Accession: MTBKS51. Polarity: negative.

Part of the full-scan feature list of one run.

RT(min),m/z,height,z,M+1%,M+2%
0.71,503.914,1.4e2,-,-,-
0.71,548.852,1.2e2,-,-,-
0.71,744.858,1.2e2,-,-,-
0.71,745.853,9.1e1,-,-,-
0.71,860.831,7.0e1,1,86,62
0.71,989.800,5.7e1,-,-,-
0.71,878.798,4.8e1,-,-,-
0.71,728.871,4.8e1,-,-,-
0.71,1120.749,4.2e1,-,-,-
0.72,272.956,8.5e2,1,32,35
0.72,288.933,7.4e2,1,21,18
0.72,402.914,5.0e2,1,39,-
0.72,516.894,5.0e2,1,51,59
0.72,174.954,4.2e2,-,-,-
0.72,532.871,3.6e2,1,37,38
0.72,500.917,3.5e2,-,-,-
0.72,114.987,3.1e2,-,-,-
0.72,502.918,2.7e2,-,-,-
0.72,418.892,2.6e2,-,-,-
0.72,501.917,2.2e2,-,-,-
0.72,646.851,2.0e2,1,52,70
0.72,760.831,1.5e2,1,78,99
0.72,631.874,1.4e2,-,-,-
0.72,662.827,1.2e2,-,-,-
0.72,746.859,1.0e2,-,-,-
0.72,504.911,8.9e1,-,-,-
0.72,778.811,7.9e1,-,-,-
0.72,520.888,7.4e1,-,-,-
0.72,115.989,6.4e1,-,-,-
0.72,990.797,5.9e1,-,-,-
0.72,664.831,5.9e1,-,-,-
0.72,991.788,4.2e1,-,-,-
0.73,304.912,2.3e2,-,-,-
0.73,630.872,1.9e2,-,-,-
0.73,632.872,1.9e2,1,55,-
0.73,776.808,1.2e2,-,-,-
0.73,388.939,1.2e2,-,-,-
0.73,387.943,1.0e2,-,-,-
0.73,875.814,7.5e1,-,-,-
0.73,858.839,5.6e1,-,-,-
0.73,906.769,5.1e1,-,-,-
0.73,1005.761,4.4e1,-,-,-
0.74,146.960,8.3e1,-,-,-
0.74,434.873,7.0e1,-,-,-
0.74,275.959,6.6e1,-,-,-
0.74,116.987,5.8e1,-,-,-
0.76,158.975,8.4e2,1,21,19
0.77,326.900,6.1e2,1,20,-
0.77,410.861,4.8e2,-,-,-
0.77,412.861,1.8e2,-,-,-
0.77,258.916,1.7e2,-,-,-
0.77,206.972,4.8e1,-,-,-
0.78,800.644,6.2e2,-,-,-
0.78,884.610,4.8e2,-,-,-
0.78,968.568,3.3e2,-,-,-
0.78,1390.371,1.7e2,-,-,-
0.78,280.909,1.7e2,-,-,-
0.78,364.870,1.4e2,-,-,-
0.78,700.710,1.2e2,-,-,-
0.78,616.747,1.2e2,-,-,-
0.78,784.669,1.1e2,-,-,-
0.78,868.626,9.3e1,-,-,-
0.78,552.763,7.8e1,-,-,-
0.78,1473.342,6.3e1,-,-,-
0.79,380.840,9.9e2,-,-,-
0.79,464.802,8.1e2,-,-,-
0.79,548.762,8.1e2,1,10,51
0.79,632.724,6.4e2,-,-,-
0.79,716.684,5.6e2,1,11,74
0.79,802.641,3.7e2,-,-,-
0.79,382.841,3.4e2,-,-,-
0.79,886.609,3.3e2,-,-,-
0.79,466.801,3.0e2,-,-,-
0.79,1054.531,2.9e2,-,-,-
0.79,1052.532,2.4e2,-,-,-
0.79,112.986,2.2e2,-,-,-
0.79,804.652,1.3e2,-,-,-
0.79,636.725,9.2e1,-,-,-
0.79,196.948,7.8e1,-,-,-
0.79,1624.282,4.9e1,-,-,-
0.79,296.879,1.3e3,1,6,25
0.79,892.566,4.8e2,-,-,-
0.79,470.759,4.4e2,-,-,-
0.79,974.529,4.2e2,-,-,-
0.79,554.721,3.8e2,-,-,-
0.79,724.641,3.4e2,-,-,-
0.79,634.719,3.3e2,-,-,-
0.79,640.678,3.0e2,-,-,-
0.79,130.958,2.6e2,-,-,-
0.79,1144.452,2.4e2,-,-,-
0.79,894.563,1.8e2,-,-,-
0.79,1312.381,1.5e2,-,-,-
0.79,1396.345,1.1e2,-,-,-
0.79,1480.290,1.1e2,-,-,-
0.79,214.919,8.7e1,-,-,-
0.80,128.956,2.6e3,-,-,-
0.80,212.920,5.2e2,-,-,-
0.81,129.964,9.7e1,-,-,-
0.82,173.103,3.2e2,-,-,-
0.83,131.044,6.2e2,-,-,-
